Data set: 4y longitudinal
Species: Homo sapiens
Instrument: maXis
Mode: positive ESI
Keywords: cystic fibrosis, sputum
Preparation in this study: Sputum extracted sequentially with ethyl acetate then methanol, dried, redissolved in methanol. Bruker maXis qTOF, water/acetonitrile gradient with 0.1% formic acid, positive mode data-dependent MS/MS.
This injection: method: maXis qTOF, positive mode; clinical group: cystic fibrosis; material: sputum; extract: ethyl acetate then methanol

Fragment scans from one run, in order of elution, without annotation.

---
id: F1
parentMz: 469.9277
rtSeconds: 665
MZ: [129.9868,158.9709,161.0630,172.1173,182.9673,197.9746,198.9985,200.9558,214.1505,265.9648,268.9265,301.1396,330.8871,334.0312,336.1661,461.3015,467.5375]
abundance: [100,29,22,41,46,63,34,34,51,32,42,35,37,24,26,21,26]

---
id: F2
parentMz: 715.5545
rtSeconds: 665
MZ: [226.9552,244.9497,265.9646,270.9786,284.9044,329.2580,375.9473,378.9234,417.9584,425.1787,443.9299,444.8739,494.5676,511.9240,512.8467,534.8456,647.5594,648.5707,652.8655,671.3469,686.4886,713.4144]
abundance: [80,44,35,41,45,37,36,33,54,39,44,31,47,42,36,36,100,52,31,35,37,34]

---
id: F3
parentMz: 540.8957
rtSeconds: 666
MZ: [72.9912,129.9882,135.0029,153.0524,158.9634,160.9721,200.9537,201.9516,205.0063,205.0461,226.9485,264.2744,265.9575,268.9331,270.9777,282.2730,301.2225,400.9049,425.2075,464.2127,503.3207,538.6074]
abundance: [15,57,36,19,15,19,100,18,15,15,29,29,16,20,26,20,14,15,15,19,15,17]

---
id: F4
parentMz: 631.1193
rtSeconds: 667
MZ: [158.9667,216.9292,226.9530,235.0898,239.2396,271.1078,293.2213,362.9298,381.2903,402.8239,416.7915,430.9186,465.1136,465.2124,488.8834,493.4308,495.5716,502.8956,560.5074,562.0423,570.8857,624.8435]
abundance: [36,11,100,14,9,10,12,10,8,9,9,11,10,9,8,11,9,9,8,9,13,12]

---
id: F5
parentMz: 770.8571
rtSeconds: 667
MZ: [158.9650,174.9356,184.0747,226.9535,227.9542,270.9721,294.9420,362.9309,363.9284,430.9167,431.9185,477.2484,498.9118,566.8367,601.5097,606.7634,641.2624,709.5168,710.5349,725.5267,768.5858,770.8471]
abundance: [6,7,48,100,8,10,15,28,13,38,6,7,10,7,8,6,7,17,7,14,12,10]

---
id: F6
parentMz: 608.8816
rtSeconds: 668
MZ: [90.9790,129.9854,132.9886,135.0040,158.9608,200.9547,202.9893,209.0903,226.9535,270.9810,335.0031,336.9345,355.0699,379.9197,415.0300,417.4133,420.8644,421.0032,472.9062,494.5471,496.5790,606.9040]
abundance: [10,10,10,45,10,100,11,12,20,25,11,20,17,12,10,13,12,13,12,12,11,15]

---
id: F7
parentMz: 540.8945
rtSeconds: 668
MZ: [135.0014,158.9634,180.0047,189.0499,197.9772,199.0069,200.9525,201.9544,209.0755,226.9536,252.2743,265.2626,266.2732,266.9751,268.9690,271.9802,336.9219,405.9054,497.3155,538.2739,538.5971,539.3588]
abundance: [18,8,11,10,10,13,100,9,11,13,9,9,12,13,15,11,10,9,10,11,12,11]

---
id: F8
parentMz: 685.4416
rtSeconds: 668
MZ: [164.1413,211.0889,216.9233,226.9524,242.9302,247.1318,256.9609,267.1247,312.1414,335.2290,366.9136,371.1497,453.8472,532.8254,537.9138,560.8445,619.5272,620.5261,638.7752,675.7837,683.4384,685.4374]
abundance: [33,34,29,40,37,29,33,34,35,35,44,40,41,40,34,33,90,44,33,33,32,100]

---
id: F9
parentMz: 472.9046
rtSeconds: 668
MZ: [90.9771,135.0021,173.1659,197.9778,200.9547,201.1718,219.0536,221.9795,226.9507,265.9637,267.9711,268.0623,268.9494,270.9787,296.9957,343.2123,361.8571,399.8774,414.2681,436.2437,457.2794,471.2630]
abundance: [17,44,18,16,100,24,16,16,41,34,19,15,21,44,16,15,15,16,16,18,17,16]

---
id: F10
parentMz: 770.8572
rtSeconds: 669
MZ: [119.0897,123.0399,158.9662,182.0182,184.0748,226.9544,227.9524,294.9427,295.9506,362.9318,363.9321,366.9059,413.2682,430.9172,498.8986,564.5410,605.5531,632.4932,709.5269,710.5470,725.5228,768.5893]
abundance: [6,6,10,6,37,100,6,14,7,66,8,8,6,18,6,8,6,7,27,6,6,18]

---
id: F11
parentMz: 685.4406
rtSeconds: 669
MZ: [135.0006,150.1316,158.9663,161.0554,226.9548,242.9436,255.9474,270.9799,276.9224,362.9369,366.9135,404.9136,411.1993,435.8863,460.9041,490.8745,537.9230,590.7854,619.5209,628.8397,683.4347,685.4421]
abundance: [28,29,28,31,42,35,26,30,36,25,29,25,31,28,29,26,29,26,94,27,32,100]

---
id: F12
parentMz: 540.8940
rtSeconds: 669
MZ: [129.9850,135.0080,150.1316,158.9645,166.1567,197.9750,200.9557,202.9909,204.0613,226.9603,230.9248,231.0670,273.1696,277.1742,282.3129,305.9488,306.1682,342.1476,420.8930,497.3777,538.6064,539.2532]
abundance: [14,13,11,35,12,19,100,27,15,25,13,11,14,11,13,14,11,12,14,11,14,13]

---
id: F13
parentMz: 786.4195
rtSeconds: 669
MZ: [122.0947,158.9658,183.0939,184.0718,195.0040,200.9536,204.1466,226.9552,244.9216,260.9738,311.2735,362.9276,365.0784,375.9362,380.8707,424.2436,446.9050,447.9142,474.9902,566.8699,782.5802,786.4274]
abundance: [18,35,20,100,20,30,17,65,16,16,16,24,18,23,19,20,29,22,18,17,17,54]

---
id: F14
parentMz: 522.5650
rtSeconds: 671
MZ: [135.0009,135.0530,140.9584,145.9617,146.9372,159.9989,174.9540,190.0281,200.9460,227.9615,253.9200,254.2817,284.2867,300.3182,335.1853,369.9046,389.2710,390.8629,519.2914,520.2670,520.6008,522.5681]
abundance: [34,16,20,15,20,17,17,20,16,16,15,19,16,15,16,15,17,16,18,15,27,100]

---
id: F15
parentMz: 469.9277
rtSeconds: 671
MZ: [129.9891,130.9881,132.9840,158.9637,197.9778,200.9531,210.1272,221.0849,263.1001,265.9615,266.1108,279.1126,290.8847,329.0594,337.0899,353.1198,354.8684,358.1301,407.1695,450.4828,467.3568,467.7743]
abundance: [75,33,30,56,100,39,22,33,25,29,31,24,27,34,36,24,25,42,37,38,30,29]

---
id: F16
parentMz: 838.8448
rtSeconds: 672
MZ: [158.9682,175.0303,179.0793,226.9526,294.9386,300.9220,302.9901,362.9286,363.9367,366.9059,430.9150,431.9135,459.9048,498.9126,530.5493,658.8339,663.8649,767.5894,769.5916,773.5283,774.5194,835.7011]
abundance: [12,11,14,69,26,10,10,65,10,10,100,12,10,29,11,12,10,13,16,12,12,17]

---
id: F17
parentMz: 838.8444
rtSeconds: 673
MZ: [146.9830,158.9709,173.0792,175.1270,178.1673,197.9694,200.9477,226.9532,255.9760,294.9409,298.9815,362.9301,420.8998,430.9195,445.9912,498.9068,505.2245,566.8853,766.5752,767.5809,768.5961,836.6894]
abundance: [10,19,25,15,11,10,10,85,11,23,12,81,10,100,14,29,12,10,10,11,15,10]

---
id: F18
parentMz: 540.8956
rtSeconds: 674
MZ: [129.9870,135.0056,158.9643,189.1156,197.9722,200.9547,202.9909,226.9514,227.2589,243.9415,265.9626,270.2729,299.9251,336.9308,353.1871,422.4787,441.2336,535.8479,537.3970,538.3982,538.4351,539.3911]
abundance: [28,25,34,20,28,100,14,13,13,14,15,13,15,14,20,14,16,13,13,49,15,14]

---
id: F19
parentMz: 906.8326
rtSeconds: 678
MZ: [132.9840,147.0868,158.9662,226.9521,240.1931,241.0778,241.1953,245.2083,270.9833,362.9330,420.8971,430.9183,431.9156,498.9059,503.1600,520.8709,566.8911,634.8759,702.8278,702.9016,768.5729,768.6111]
abundance: [23,21,30,56,52,21,21,22,18,56,19,100,22,55,17,17,28,34,17,26,26,17]

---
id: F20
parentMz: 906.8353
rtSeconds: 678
MZ: [226.9544,241.0778,241.2014,241.2416,242.9323,243.0906,245.1055,265.9648,270.9785,283.0230,284.9111,294.9453,362.9275,376.9734,430.9215,466.2346,498.9023,566.8965,680.0328,710.5149,770.9013,837.6971]
abundance: [32,15,21,14,14,14,14,12,12,14,16,34,38,12,100,12,47,33,12,13,12,14]

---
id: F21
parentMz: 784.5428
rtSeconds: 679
MZ: [119.1222,122.0972,123.0980,136.1120,158.9727,184.0741,208.0035,226.9552,242.9316,291.1665,312.9260,362.9406,375.9462,378.9223,534.8436,551.3381,591.8210,598.8671,607.3956,608.3969,663.4467,721.5172]
abundance: [18,100,27,18,17,80,21,36,25,20,19,18,18,36,26,18,19,18,40,20,23,18]

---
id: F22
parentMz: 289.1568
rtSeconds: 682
MZ: [120.9670,152.9908,160.1399,175.1357,203.1837,274.1639,275.0610,276.1513]
abundance: [46,100,33,52,44,38,42,32]

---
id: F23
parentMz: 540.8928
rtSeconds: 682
MZ: [129.9866,132.9884,135.0047,179.0660,200.9547,202.9870,224.9277,226.9604,230.9248,256.2671,265.1086,265.9585,266.9881,268.9446,281.0510,284.2947,307.1824,331.8850,366.9136,461.8573,522.5254,539.2625]
abundance: [14,15,17,20,100,11,12,22,14,16,14,16,12,10,17,13,12,13,10,12,12,11]

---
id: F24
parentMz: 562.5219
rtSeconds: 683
MZ: [158.9671,213.0133,226.9564,254.0945,291.1054,298.9058,332.8864,334.8938,340.1295,352.8991,360.1592,364.0904,508.4281,510.5394,520.5757,547.3154,559.3831,559.4503,559.5162,560.3780,560.4487,562.5201]
abundance: [23,21,20,22,16,22,16,22,17,17,17,19,15,19,15,21,16,17,27,19,16,100]

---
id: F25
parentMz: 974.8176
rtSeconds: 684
MZ: [135.0090,158.9761,226.9526,264.1697,265.9614,294.9337,347.1169,362.9290,430.9146,431.9189,498.9017,500.9348,537.9230,566.8953,630.6126,700.8295,702.8782,709.1257,752.2883,793.5832,810.8600,896.8492]
abundance: [15,15,100,17,15,15,16,29,54,28,19,15,15,79,22,17,22,16,21,15,21,15]

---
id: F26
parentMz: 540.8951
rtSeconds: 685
MZ: [50.9596,129.9864,135.0024,158.9630,197.0828,198.9760,200.9547,202.9597,241.9624,243.0595,256.2659,257.0821,265.9634,267.2971,284.3010,287.3350,310.9225,413.2034,522.5281,523.5336,524.5428,538.6019]
abundance: [19,45,51,40,21,19,100,22,20,24,18,23,33,20,22,21,17,21,49,41,19,23]

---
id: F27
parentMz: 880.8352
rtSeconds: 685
MZ: [158.9673,185.0785,200.9545,214.1593,217.1071,226.9487,243.9571,265.9680,333.9585,336.9332,362.9282,401.9344,469.9292,472.9114,509.1463,542.9362,607.4401,647.8916,661.5389,674.4289,808.5891,877.6838]
abundance: [41,26,39,27,36,100,34,25,30,37,24,58,29,27,26,38,25,25,25,27,24,25]

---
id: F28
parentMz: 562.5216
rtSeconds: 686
MZ: [122.0991,123.0424,135.0021,158.9663,173.0900,209.0750,211.0947,216.9380,226.9541,294.9619,330.8923,350.9465,357.1516,420.8685,468.8682,503.3073,503.3966,539.3596,559.5154,560.3827,560.5317,562.5184]
abundance: [28,26,25,25,28,30,23,25,73,25,24,25,21,35,26,27,20,22,22,23,36,100]

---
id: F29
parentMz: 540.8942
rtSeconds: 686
MZ: [123.0377,129.9854,132.9932,158.9680,189.9869,198.9760,200.9539,201.9544,207.1146,226.9545,239.9728,254.2912,256.2584,266.3024,267.2874,270.3056,284.2896,285.3279,297.2599,342.9248,523.5314,538.3571]
abundance: [20,35,19,20,22,19,100,20,16,29,22,17,35,28,17,19,17,18,19,17,17,17]

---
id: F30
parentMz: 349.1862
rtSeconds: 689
MZ: [109.0778,263.1679,324.0388,347.1799,349.1835]
abundance: [21,16,11,15,100]

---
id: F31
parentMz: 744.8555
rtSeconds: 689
MZ: [184.0732,185.0704,226.9565,258.0467,265.9615,270.9767,362.9350,375.9424,401.9425,404.9176,469.9187,472.9071,474.9523,537.9142,540.8998,583.8931,605.5568,606.5850,608.8909,639.5349,683.4918,742.5854]
abundance: [99,40,100,32,85,54,61,34,61,80,72,57,51,49,74,27,78,31,43,32,27,54]

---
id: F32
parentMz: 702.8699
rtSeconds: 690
MZ: [158.9652,173.0769,184.0774,209.0784,226.9528,227.9567,228.9541,266.9816,294.9402,295.9300,311.2595,339.2938,362.9295,363.9371,368.8757,430.9194,494.5986,498.8701,500.1645,562.5284,572.8799,641.8169]
abundance: [13,4,9,4,100,5,5,4,21,4,3,12,29,7,3,19,4,4,4,5,3,4]

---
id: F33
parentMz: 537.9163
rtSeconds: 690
MZ: [106.9494,129.9883,135.1062,153.9870,158.9694,197.9730,200.9538,226.9535,232.9343,264.9337,266.2829,270.2794,288.8923,297.1398,302.3080,336.9328,470.8181,494.3906,522.5165,534.5450,535.8618,536.3059]
abundance: [24,70,43,26,100,40,92,72,28,32,29,26,26,27,35,23,30,26,32,23,23,27]

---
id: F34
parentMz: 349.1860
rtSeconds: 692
MZ: [231.1063,349.1905]
abundance: [23,100]

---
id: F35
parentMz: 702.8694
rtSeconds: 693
MZ: [158.9647,159.9611,184.0752,226.9543,227.9589,228.9646,265.2447,265.9843,270.9800,279.0860,294.2378,294.9419,295.9325,339.2886,362.9290,408.8860,430.9240,437.1628,532.8576,592.8383,693.7821,700.4818]
abundance: [12,4,8,100,4,5,4,4,4,4,4,20,4,18,19,4,11,4,5,4,4,4]

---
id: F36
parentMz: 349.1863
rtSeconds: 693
MZ: [145.9617,208.1729,218.0415,238.2525,257.0725,263.2002,290.1452,334.1585,347.1651,349.1889]
abundance: [12,25,16,17,12,15,18,10,6,100]

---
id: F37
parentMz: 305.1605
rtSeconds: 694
MZ: [66.0002,91.0587,92.0585,212.2397,274.1508,289.1494,305.1594]
abundance: [34,38,71,100,46,50,74]

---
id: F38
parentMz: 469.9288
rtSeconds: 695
MZ: [129.9849,132.9840,158.9663,159.9762,161.0200,198.9676,199.0350,200.9590,216.0478,226.9559,265.9650,284.3169,294.9517,307.0882,337.1703,367.2873,381.8540,401.1121,437.4875,455.3875,467.2321,468.2565]
abundance: [100,38,100,37,45,44,40,22,42,36,48,36,47,34,36,25,31,26,23,35,30,27]

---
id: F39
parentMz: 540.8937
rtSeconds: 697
MZ: [129.9899,132.9863,135.0036,147.9981,158.9626,164.1133,197.9757,198.9788,200.9530,201.9572,224.1046,226.9517,239.1257,265.9664,271.0587,297.1295,298.2111,312.3102,339.1563,347.2244,407.1373,522.5483]
abundance: [54,19,36,24,27,23,27,20,100,19,18,56,22,33,21,22,23,27,23,22,19,22]

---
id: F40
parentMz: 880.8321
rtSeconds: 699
MZ: [217.1143,226.9518,282.0027,362.9317,404.9299,430.9186,433.9854,469.9243,472.9068,473.3824,474.9442,498.8879,540.9006,605.8970,647.5624,647.9017,649.5745,673.9380,676.8703,702.3282,741.9134,744.8440]
abundance: [27,100,27,31,39,25,28,30,46,25,27,25,42,33,27,30,25,25,71,38,25,25]

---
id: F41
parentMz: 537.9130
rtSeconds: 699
MZ: [129.9895,132.9863,158.9666,159.9661,177.0901,197.9733,200.9552,226.9565,250.9477,265.1766,265.9668,266.0005,266.9589,268.9690,285.1396,302.3046,336.9913,378.9001,469.3510,499.2925,535.5531,536.3345]
abundance: [50,25,43,20,26,56,100,29,22,22,24,19,23,23,25,19,21,25,21,21,20,39]

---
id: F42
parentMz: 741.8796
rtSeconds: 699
MZ: [135.0067,158.9670,184.0762,200.9546,202.0053,226.9519,265.9647,282.9862,336.9327,352.9029,362.9307,381.2980,401.9359,404.9239,469.9386,535.9493,537.5356,538.5166,683.5060,702.3303,738.9794,739.4286]
abundance: [27,27,41,34,27,83,62,29,95,25,36,25,48,58,24,33,38,26,100,66,24,31]

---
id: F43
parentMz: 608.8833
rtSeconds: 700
MZ: [137.0610,140.9632,158.9659,195.0957,198.9872,200.9523,202.9897,226.9492,265.9635,266.9589,268.9363,268.9690,270.9822,312.1977,330.8995,336.9352,464.9935,468.8854,492.5338,560.1472,605.4355,606.9202]
abundance: [11,9,33,10,9,100,12,21,12,12,11,11,21,10,12,26,9,10,9,9,10,9]

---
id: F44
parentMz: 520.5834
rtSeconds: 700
MZ: [95.0828,132.9909,135.0007,158.9659,200.9629,226.9564,262.2518,270.3187,282.3136,284.2867,334.1731,343.2234,356.9221,385.1824,389.3103,517.3907,517.5604,518.2761,518.3652,518.5117,518.5518,520.5875]
abundance: [14,10,14,25,10,16,11,15,11,14,8,9,9,9,10,11,15,13,9,10,8,100]

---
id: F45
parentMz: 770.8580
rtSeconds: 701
MZ: [90.9790,90.9980,158.9639,184.0753,216.9292,226.9531,227.9566,294.9384,362.9311,363.9344,369.2121,430.9169,431.9154,434.8951,435.0308,563.5413,566.9979,702.3280,709.5212,725.5341,767.4681,768.5646]
abundance: [9,6,8,22,6,100,9,19,44,9,6,29,6,6,7,7,6,10,9,9,6,13]

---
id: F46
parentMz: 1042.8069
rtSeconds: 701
MZ: [226.9527,242.9168,270.9866,281.9493,294.9278,336.9365,352.9029,354.8984,360.3179,362.9271,497.7550,498.9059,566.9064,602.8430,634.8127,634.8762,702.8654,770.8435,808.6230,840.8740,860.3007,909.4810]
abundance: [100,21,27,32,22,23,22,22,29,30,24,28,79,27,24,37,44,37,22,22,23,24]

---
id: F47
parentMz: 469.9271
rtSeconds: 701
MZ: [129.9873,139.1848,158.9693,172.1095,184.9811,197.9722,200.9504,209.0841,221.9706,226.2489,226.9529,238.1112,242.9106,256.0620,265.9648,289.1596,320.9188,326.0410,340.9081,342.1660,429.3089,467.3826]
abundance: [100,38,40,27,58,35,76,36,36,49,55,47,56,47,44,43,29,37,51,59,36,47]

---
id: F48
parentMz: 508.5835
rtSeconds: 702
MZ: [123.9445,162.9400,172.1225,197.9722,200.9516,234.9281,237.1142,242.2937,254.2880,267.1313,270.2434,270.3318,271.3143,305.0861,371.1631,387.1927,440.2614,459.2861,506.5359,506.5494,506.5657,508.5860]
abundance: [11,10,10,9,8,7,7,8,10,13,11,10,11,10,7,6,14,10,8,8,10,100]

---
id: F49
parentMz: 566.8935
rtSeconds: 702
MZ: [90.9809,158.9647,159.9682,162.0495,175.1251,226.9538,227.9585,230.9187,270.9637,282.2869,282.3203,294.9346,296.3307,299.9113,309.2018,330.8814,434.8896,466.5182,503.2626,510.5734,564.6025,565.0329]
abundance: [5,23,4,4,4,100,15,4,4,5,11,4,4,5,4,4,4,4,4,5,6,4]

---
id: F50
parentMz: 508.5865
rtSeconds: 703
MZ: [107.9686,130.9926,158.9659,219.0319,226.9469,237.1111,240.9172,242.2814,257.9092,276.9357,282.3270,284.3336,321.1720,333.1988,334.1076,342.8437,371.1688,372.1779,381.2980,506.3346,506.5653,508.5867]
abundance: [7,6,8,6,6,9,7,10,6,7,8,8,6,6,7,8,8,7,7,7,6,100]

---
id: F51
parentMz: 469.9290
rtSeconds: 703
MZ: [129.9872,130.9789,132.9863,151.1355,158.9694,172.1131,198.9760,200.9514,207.1261,230.9248,240.9264,265.9713,282.3170,297.3457,301.1499,330.8887,340.0598,393.2036,433.0074,453.3386,467.8087,468.3125]
abundance: [100,24,21,25,23,27,42,60,17,27,35,26,27,35,17,26,21,23,17,17,21,22]

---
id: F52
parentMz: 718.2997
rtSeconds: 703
MZ: [129.9877,158.9664,176.0217,184.0764,226.9547,239.2396,242.9391,270.9848,271.9835,313.0739,330.8959,336.9277,337.9272,362.9201,376.9347,446.8869,447.9224,476.8788,647.5667,648.5654,649.5578,661.8922]
abundance: [26,21,13,42,58,13,15,22,14,13,24,15,15,22,18,15,30,14,100,55,14,15]

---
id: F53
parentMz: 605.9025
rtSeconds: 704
MZ: [135.0021,136.0517,158.9645,161.0150,169.9985,197.9799,200.9526,201.9545,218.9182,226.9513,264.9369,265.9681,283.1201,290.0164,322.1822,336.9328,357.2117,363.9537,381.1543,466.8708,603.3659,603.4930]
abundance: [22,17,53,20,18,17,100,17,16,53,24,44,17,21,21,27,18,18,16,17,17,17]

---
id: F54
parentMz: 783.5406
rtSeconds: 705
MZ: [104.1097,184.0742,200.9590,226.9548,242.9309,265.9615,271.1177,337.3055,362.2812,362.9275,375.9251,379.9119,430.9454,489.9106,494.5676,614.9285,647.5654,647.6567,648.5651,649.5692,663.4609,769.6309]
abundance: [14,32,14,23,14,12,14,12,13,35,14,14,15,12,14,12,100,14,51,20,13,13]

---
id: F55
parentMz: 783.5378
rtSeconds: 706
MZ: [129.9865,150.1346,174.9461,184.0744,200.9588,226.9542,242.9261,265.9629,304.9749,310.9345,375.9397,390.2533,446.0206,446.9205,589.3979,612.8525,647.5638,648.5707,649.5517,649.5858,731.9038,781.6056]
abundance: [22,23,20,70,32,28,18,32,19,28,22,18,24,18,24,18,100,69,22,21,18,18]

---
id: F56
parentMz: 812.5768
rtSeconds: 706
MZ: [111.0802,149.1286,150.1293,151.1309,158.9631,184.0742,185.0731,226.9520,265.9655,294.9483,336.9309,338.9670,340.2984,362.9290,401.9458,404.9272,430.9165,469.9289,472.9040,540.8839,746.5170,809.5992]
abundance: [7,8,100,12,9,26,7,17,10,8,20,10,7,10,8,15,10,10,15,9,9,8]

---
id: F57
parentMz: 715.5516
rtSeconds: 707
MZ: [158.9648,170.9704,174.9566,191.0363,200.9558,226.9543,226.9859,240.9635,242.9336,243.9477,294.9449,341.3088,366.9021,435.9320,437.2086,447.8972,647.3547,647.5664,648.5657,649.5716,711.4542,712.6278]
abundance: [5,4,5,4,4,14,6,4,4,5,5,5,4,5,5,4,4,100,34,11,4,4]

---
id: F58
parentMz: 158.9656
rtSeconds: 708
MZ: [104.0467,106.0641,131.0597,135.9890,145.0768,146.0820]
abundance: [49,37,100,59,69,93]

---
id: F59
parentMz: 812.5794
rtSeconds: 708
MZ: [135.1025,150.1282,150.1590,151.1321,158.9623,184.0756,226.9495,227.9524,270.9844,336.8488,336.9337,337.2670,401.9420,402.9437,404.9205,430.9259,469.9289,474.8817,474.9425,566.9078,679.5242,755.4944]
abundance: [10,100,7,26,9,25,23,7,8,7,14,9,14,8,12,11,12,9,10,7,7,10]

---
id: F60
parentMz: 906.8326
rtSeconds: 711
MZ: [150.1242,158.9642,216.9350,217.1139,226.9520,227.9549,250.1633,265.9745,294.9343,362.9316,430.9177,431.9201,498.9081,498.9724,566.8903,570.8776,584.9371,634.8903,646.3677,702.8835,768.6183,872.7380]
abundance: [15,24,18,16,29,21,14,16,20,59,87,26,100,15,24,14,16,15,15,15,15,15]
